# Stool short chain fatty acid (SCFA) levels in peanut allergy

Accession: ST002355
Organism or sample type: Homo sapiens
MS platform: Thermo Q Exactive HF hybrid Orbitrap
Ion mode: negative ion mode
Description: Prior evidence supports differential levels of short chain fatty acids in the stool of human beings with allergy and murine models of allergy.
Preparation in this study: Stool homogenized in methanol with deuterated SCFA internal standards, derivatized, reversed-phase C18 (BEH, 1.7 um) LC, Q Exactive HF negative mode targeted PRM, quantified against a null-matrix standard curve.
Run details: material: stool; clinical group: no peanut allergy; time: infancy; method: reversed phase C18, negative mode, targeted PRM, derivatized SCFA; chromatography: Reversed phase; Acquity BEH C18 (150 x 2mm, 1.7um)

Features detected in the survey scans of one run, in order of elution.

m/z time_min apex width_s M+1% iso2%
254.905 5.79 9.4e3 2 - -
369.860 5.79 8.4e3 1 - -
231.030 5.79 1.9e4 6 - -
462.878 5.79 1.1e4 28 - -
177.904 5.79 1.1e4 12 - -
183.913 5.79 1.0e4 12 - -
294.984 5.80 1.3e4 47 - -
379.921 5.80 1.3e4 4 - -
183.026 5.80 1.1e4 37 - -
320.903 5.80 1.4e4 52 - -
296.088 5.80 1.1e4 3 - -
366.874 5.80 8.3e3 8 - -
212.886 5.80 8.2e3 49 - -
437.848 5.80 8.0e3 61 - -
345.863 5.80 7.4e3 2 - -
454.257 5.81 1.8e4 3 - -
384.874 5.81 9.5e3 4 - -
265.910 5.81 8.7e3 43 - -
432.865 5.81 5.8e3 2 - -
305.063 5.81 2.1e4 6 - -
204.892 5.81 1.0e4 13 - -
288.914 5.81 9.6e3 68 - -
168.947 5.81 7.6e3 2 - -
188.887 5.81 7.6e3 15 - -
197.807 5.81 7.3e3 1 - -
389.891 5.82 8.8e3 64 - -
470.885 5.82 7.3e3 22 - -
174.933 5.82 7.1e3 3 - -
254.905 5.82 9.1e3 51 - -
317.921 5.82 8.0e3 3 - -
213.076 5.82 7.0e3 4 - -
332.916 5.82 6.1e3 4 - -
307.855 5.83 1.2e4 12 - -
373.904 5.83 8.3e3 9 - -
211.060 5.83 5.8e3 2 - -
250.915 5.84 6.7e3 3 - -
174.997 5.84 1.4e4 3 - -
181.016 5.84 8.9e3 6 - -
318.952 5.84 7.2e3 4 - -
214.144 5.84 6.3e3 9 - -
239.934 5.85 9.1e3 40 - -
337.888 5.85 8.7e3 20 - -
195.063 5.85 8.5e3 8 - -
163.940 5.85 7.1e3 22 - -
168.947 5.85 6.4e3 3 - -
312.875 5.85 6.3e3 7 - -
240.924 5.85 8.7e3 54 - -
197.807 5.85 8.1e3 13 - -
385.938 5.85 7.8e3 1 - -
452.871 5.85 6.8e3 3 - -
246.923 5.85 6.0e3 2 - -
160.914 5.86 1.7e4 31 - -
261.892 5.86 1.2e4 50 - -
189.076 5.86 9.9e3 38 - -
200.940 5.86 8.8e3 66 - -
166.942 5.86 8.7e3 56 - -
268.920 5.86 7.1e3 4 - -
204.966 5.86 6.8e3 12 - -
306.858 5.86 7.4e3 11 - -
231.863 5.86 6.2e3 4 - -
291.874 5.86 6.0e3 6 - -
247.890 5.87 7.7e3 2 - -
168.948 5.87 6.3e3 3 - -
215.066 5.87 6.1e3 3 - -
352.873 5.88 7.7e3 13 - -
295.025 5.88 7.5e3 17 - -
222.919 5.88 6.5e3 9 - -
311.168 5.88 6.4e3 3 - -
191.928 5.88 5.7e3 2 - -
351.094 5.88 2.1e4 2 - -
235.861 5.88 8.5e3 23 - -
151.039 5.88 7.3e3 46 - -
196.894 5.88 6.8e3 4 - -
194.936 5.88 5.8e3 3 - -
163.039 5.88 5.8e3 9 - -
368.084 5.89 1.4e4 3 - -
252.098 5.89 1.2e4 3 - -
351.901 5.89 1.0e4 49 - -
369.905 5.89 8.1e3 26 - -
341.065 5.89 7.9e3 2 - -
187.941 5.89 7.0e3 13 - -
259.909 5.89 6.6e3 3 - -
209.012 5.89 6.2e3 4 - -
426.848 5.89 6.1e3 4 - -
305.089 5.89 1.4e4 3 - -
388.891 5.89 1.1e4 40 - -
313.880 5.89 6.8e3 2 - -
226.900 5.89 6.4e3 3 - -
369.860 5.89 5.7e3 9 - -
264.928 5.90 9.5e3 42 - -
366.930 5.90 7.3e3 13 - -
315.877 5.90 5.8e3 5 - -
274.960 5.90 7.0e3 5 - -
367.906 5.90 6.5e3 6 - -
213.037 5.90 6.2e3 5 - -
197.922 5.91 8.0e3 66 - -
444.890 5.91 7.0e3 6 - -
460.856 5.91 6.6e3 3 - -
306.877 5.91 6.3e3 3 - -
272.880 5.91 6.2e3 5 - -
464.868 5.92 6.7e3 7 - -
459.884 5.92 5.9e3 4 - -
343.893 5.92 7.8e3 65 - -
383.851 5.92 7.2e3 3 - -
216.888 5.92 6.7e3 6 - -
244.939 5.92 6.2e3 5 - -
224.902 5.92 6.0e3 2 - -
250.915 5.92 6.3e3 4 - -
152.882 5.92 6.3e3 2 - -
162.838 5.93 1.9e4 52 - -
266.994 5.93 7.9e3 32 - -
172.829 5.93 7.9e3 27 - -
259.816 5.93 6.8e3 15 - -
251.901 5.93 6.7e3 5 - -
285.097 5.93 6.4e3 5 - -
355.855 5.93 6.0e3 9 - -
243.087 5.93 9.3e3 63 - -
168.947 5.93 7.1e3 4 - -
173.044 5.93 7.0e3 6 - -
195.810 5.93 6.3e3 3 - -
308.911 5.93 6.3e3 16 - -
255.821 5.94 2.0e4 39 - -
268.920 5.94 7.5e3 21 - -
390.874 5.94 6.8e3 19 - -
184.889 5.94 6.0e3 7 - -
170.832 5.94 1.5e4 19 - -
318.952 5.94 7.2e3 7 - -
273.134 5.94 6.8e3 9 - -
157.086 5.94 6.4e3 2 - -
299.850 5.94 6.4e3 2 - -
295.881 5.94 6.0e3 5 - -
158.892 5.94 5.7e3 8 - -
341.088 5.95 9.7e3 3 - -
305.917 5.95 9.4e3 52 - -
282.949 5.95 7.4e3 10 - -
192.970 5.95 6.2e3 4 - -
189.131 5.96 1.5e4 3 - -
181.016 5.96 1.1e4 11 - -
271.907 5.96 5.9e3 2 - -
333.915 5.96 5.9e3 3 - -
174.997 5.96 1.7e4 8 - -
179.034 5.96 8.7e3 52 - -
313.070 5.96 7.7e3 2 - -
279.954 5.96 7.4e3 17 - -
277.094 5.96 7.4e3 3 - -
164.835 5.96 6.3e3 9 - -
385.879 5.97 1.1e4 21 - -
416.241 5.97 7.9e3 2 - -
200.997 5.97 1.8e4 4 - -
203.843 5.97 7.8e3 4 - -
235.991 5.97 7.6e3 16 - -
426.848 5.97 7.0e3 7 - -
323.099 5.97 6.8e3 2 - -
168.947 5.97 6.4e3 3 - -
340.089 5.98 1.3e4 3 - -
169.832 5.98 9.6e3 61 - -
383.851 5.98 6.5e3 6 - -
242.875 5.98 6.5e3 5 - -
388.873 5.98 7.2e3 6 - -
329.101 5.99 9.5e3 3 - -
411.854 5.99 6.6e3 9 - -
289.890 5.99 6.3e3 6 - -
456.861 5.99 5.9e3 6 - -
433.836 5.99 7.0e3 8 - -
209.012 6.00 6.9e3 4 - -
198.922 6.00 6.7e3 2 - -
444.890 6.00 6.0e3 5 - -
356.121 6.00 1.7e4 4 - -
191.930 6.00 7.1e3 8 - -
306.877 6.00 6.7e3 2 - -
384.874 6.00 6.1e3 8 - -
368.919 6.00 6.0e3 2 - -
187.888 6.00 5.8e3 12 - -
295.881 6.00 7.6e3 1 - -
432.864 6.00 7.6e3 6 - -
168.947 6.01 7.3e3 2 - -
152.924 6.01 5.7e3 6 - -
251.901 6.01 7.1e3 3 - -
196.921 6.01 5.9e3 4 - -
157.862 6.01 5.7e3 2 - -
360.131 6.02 1.1e4 2 - -
284.088 6.02 9.3e3 5 - -
165.929 6.02 7.7e3 64 - -
201.112 6.02 6.6e3 12 - -
387.876 6.02 6.4e3 29 - -
250.915 6.03 5.9e3 5 - -
231.863 6.03 7.2e3 18 - -
244.960 6.04 9.0e3 62 - -
209.918 6.04 8.1e3 20 - -
424.911 6.04 6.6e3 10 - -
373.905 6.04 6.3e3 3 - -
194.936 6.04 6.1e3 2 - -
213.872 6.04 6.9e3 3 - -
233.917 6.04 6.0e3 2 - -
285.080 6.04 5.8e3 4 - -
215.009 6.05 2.0e4 2 - -
189.131 6.05 7.6e3 2 - -
280.938 6.05 6.7e3 3 - -
320.890 6.05 7.2e3 9 - -
329.106 6.06 6.9e3 8 - -
164.835 6.06 7.0e3 5 - -
291.865 6.06 5.8e3 2 - -
273.134 6.07 8.5e3 12 - -
163.039 6.07 7.2e3 6 - -
168.947 6.07 6.8e3 7 - -
318.952 6.07 6.0e3 5 - -
214.144 6.07 7.2e3 5 - -
231.955 6.07 6.5e3 2 - -
259.909 6.07 6.5e3 4 - -
366.874 6.07 6.4e3 5 - -
257.052 6.07 6.1e3 3 - -
219.845 6.08 8.1e3 38 - -
345.864 6.08 6.8e3 18 - -
432.865 6.08 6.6e3 6 - -
464.868 6.08 6.7e3 15 - -
173.044 6.08 6.2e3 5 - -
368.919 6.08 5.8e3 11 - -
296.052 6.08 5.8e3 2 - -
204.966 6.09 7.7e3 5 - -
369.860 6.09 6.0e3 5 - -
166.013 6.09 5.7e3 3 - -
240.993 6.09 1.1e4 3 - -
352.912 6.09 6.7e3 25 - -
333.915 6.09 5.9e3 4 - -
153.996 6.10 1.8e4 3 - -
291.874 6.10 6.5e3 3 - -
312.875 6.10 5.9e3 7 - -
266.078 6.11 8.6e3 2 - -
319.889 6.11 6.7e3 22 - -
217.071 6.11 6.3e3 4 - -
267.886 6.11 1.0e4 62 - -
209.012 6.11 6.6e3 7 - -
323.900 6.11 6.4e3 5 - -
283.064 6.12 1.9e4 28 - -
261.134 6.12 1.1e4 28 - -
238.870 6.12 9.0e3 27 - -
196.894 6.12 6.3e3 2 - -
259.118 6.12 6.2e3 7 - -
265.850 6.12 2.2e4 63 - -
239.092 6.12 8.0e3 46 - -
274.960 6.12 6.6e3 25 - -
175.060 6.12 6.3e3 6 - -
367.906 6.12 6.1e3 7 - -
416.142 6.13 9.3e3 2 - -
168.948 6.13 7.1e3 4 - -
366.930 6.13 6.1e3 5 - -
389.123 6.14 1.0e4 3 - -
324.942 6.14 7.3e3 3 - -
356.940 6.14 5.7e3 5 - -
285.097 6.14 5.7e3 6 - -
180.929 6.14 1.1e4 11 - -
366.039 6.14 8.6e3 3 - -
295.881 6.14 7.3e3 27 - -
152.882 6.14 6.9e3 14 - -
198.922 6.14 6.5e3 8 - -
246.923 6.14 6.4e3 5 - -
296.088 6.15 8.1e3 2 - -
385.938 6.15 8.0e3 8 - -
297.080 6.15 6.6e3 17 - -
355.855 6.15 6.3e3 6 - -
152.924 6.15 5.9e3 5 - -
373.904 6.15 6.2e3 3 - -
247.890 6.16 6.8e3 15 - -
488.828 6.16 5.7e3 3 - -
301.905 6.17 5.7e3 7 - -
373.132 6.17 6.4e3 8 - -
186.911 6.17 6.2e3 2 - -
239.053 6.18 1.9e4 55 - -
384.109 6.18 9.0e3 2 - -
242.874 6.18 7.5e3 4 - -
424.911 6.18 7.0e3 2 - -
197.807 6.18 7.0e3 6 - -
261.035 6.18 6.8e3 7 - -
155.873 6.18 6.7e3 13 - -
314.873 6.18 6.5e3 4 - -
317.921 6.18 6.1e3 7 - -
180.911 6.18 7.5e3 43 - -
187.888 6.18 6.4e3 4 - -
213.872 6.18 6.1e3 3 - -
236.936 6.18 5.7e3 6 - -
237.955 6.19 8.1e3 59 - -
215.066 6.19 6.6e3 30 - -
174.996 6.19 1.7e4 8 - -
406.091 6.19 1.4e4 2 - -
181.016 6.19 1.1e4 8 - -
263.149 6.19 9.6e3 41 - -
241.102 6.19 7.9e3 3 - -
216.888 6.19 6.7e3 11 - -
389.101 6.19 6.0e3 2 - -
203.092 6.19 5.9e3 3 - -
444.890 6.19 6.9e3 6 - -
226.900 6.19 6.3e3 2 - -
172.068 6.20 1.0e4 59 - -
196.894 6.20 7.0e3 4 - -
199.002 6.20 6.9e3 4 - -
384.874 6.20 6.6e3 20 - -
233.917 6.20 6.4e3 9 - -
306.877 6.20 6.1e3 5 - -
238.083 6.20 1.9e4 3 - -
244.985 6.20 6.2e3 12 - -
322.892 6.20 6.0e3 3 - -
295.050 6.21 1.6e4 3 - -
345.864 6.21 6.4e3 2 - -
285.097 6.21 6.8e3 4 - -
168.948 6.22 7.0e3 3 - -
187.941 6.22 6.6e3 14 - -
366.930 6.22 6.1e3 4 - -
213.037 6.23 5.9e3 4 - -
257.819 6.23 1.8e4 48 - -
168.835 6.23 9.3e3 59 - -
197.807 6.23 7.7e3 5 - -
234.157 6.23 7.4e3 32 - -
220.923 6.23 7.0e3 39 - -
355.956 6.24 1.6e4 3 - -
219.862 6.24 1.0e4 62 - -
287.905 6.24 7.5e3 11 - -
258.065 6.24 7.0e3 2 - -
430.928 6.24 6.5e3 13 - -
433.836 6.24 6.3e3 7 - -
216.888 6.24 6.3e3 7 - -
325.055 6.24 1.0e4 2 - -
373.168 6.24 6.7e3 19 - -
326.879 6.24 6.4e3 9 - -
388.873 6.24 7.1e3 11 - -
193.050 6.24 6.7e3 3 - -
250.915 6.24 6.6e3 2 - -
215.009 6.25 2.1e4 2 - -
159.893 6.25 7.8e3 40 - -
164.045 6.25 6.4e3 20 - -
287.113 6.25 5.8e3 3 - -
312.884 6.25 1.0e4 63 - -
373.904 6.25 6.4e3 24 - -
174.996 6.26 1.4e4 8 - -
196.921 6.26 6.8e3 4 - -
323.900 6.27 6.9e3 6 - -
400.909 6.27 8.8e3 22 - -
299.055 6.27 8.6e3 2 - -
269.048 6.27 7.4e3 28 - -
326.074 6.28 8.4e3 3 - -
326.879 6.28 6.1e3 7 - -
336.167 6.28 1.1e4 2 - -
309.084 6.28 9.4e3 3 - -
168.946 6.28 7.0e3 3 - -
343.121 6.28 6.7e3 15 - -
356.940 6.28 6.4e3 14 - -
267.923 6.28 6.1e3 10 - -
192.970 6.28 5.7e3 4 - -
175.060 6.28 6.8e3 10 - -
198.922 6.28 6.7e3 24 - -
322.151 6.29 7.4e3 2 - -
214.144 6.29 6.0e3 9 - -
359.153 6.29 5.9e3 2 - -
226.900 6.29 5.9e3 2 - -
294.128 6.31 1.4e4 3 - -
247.889 6.31 7.4e3 7 - -
452.871 6.31 6.4e3 10 - -
250.915 6.31 5.7e3 5 - -
174.914 6.31 1.7e4 10 - -
320.117 6.31 1.1e4 3 - -
200.997 6.31 6.4e3 6 - -
366.930 6.31 6.4e3 6 - -
155.873 6.31 5.7e3 9 - -
231.123 6.31 9.3e3 30 - -
201.112 6.31 6.6e3 8 - -
263.889 6.32 8.6e3 42 - -
470.885 6.32 6.1e3 3 - -
222.919 6.32 5.8e3 3 - -
291.109 6.32 1.3e4 3 - -
235.861 6.32 7.4e3 10 - -
385.938 6.32 6.3e3 10 - -
191.930 6.32 6.0e3 10 - -
315.086 6.33 7.2e3 2 - -
213.037 6.33 5.9e3 4 - -
362.183 6.33 9.0e3 2 - -
342.105 6.34 1.4e4 4 - -
168.947 6.34 7.4e3 5 - -
352.873 6.34 6.0e3 5 - -
282.073 6.34 1.6e4 2 - -
243.010 6.34 5.8e3 12 - -
215.009 6.36 2.2e4 3 - -
214.144 6.36 6.8e3 14 - -
388.873 6.36 6.3e3 6 - -
333.877 6.36 6.2e3 4 - -
174.996 6.36 1.8e4 18 - -
180.930 6.36 9.6e3 6 - -
174.915 6.36 9.1e3 5 - -
269.103 6.36 6.6e3 4 - -
308.911 6.36 6.0e3 5 - -
244.939 6.36 5.8e3 11 - -
337.115 6.37 1.9e4 3 - -
181.015 6.37 1.1e4 17 - -
318.874 6.37 1.0e4 63 - -
400.110 6.37 7.3e3 2 - -
312.875 6.37 6.9e3 3 - -
268.920 6.37 6.0e3 12 - -
196.894 6.37 5.9e3 8 - -
235.990 6.37 7.9e3 31 - -
207.975 6.37 7.0e3 7 - -
174.084 6.37 6.8e3 38 - -
222.919 6.37 6.4e3 2 - -
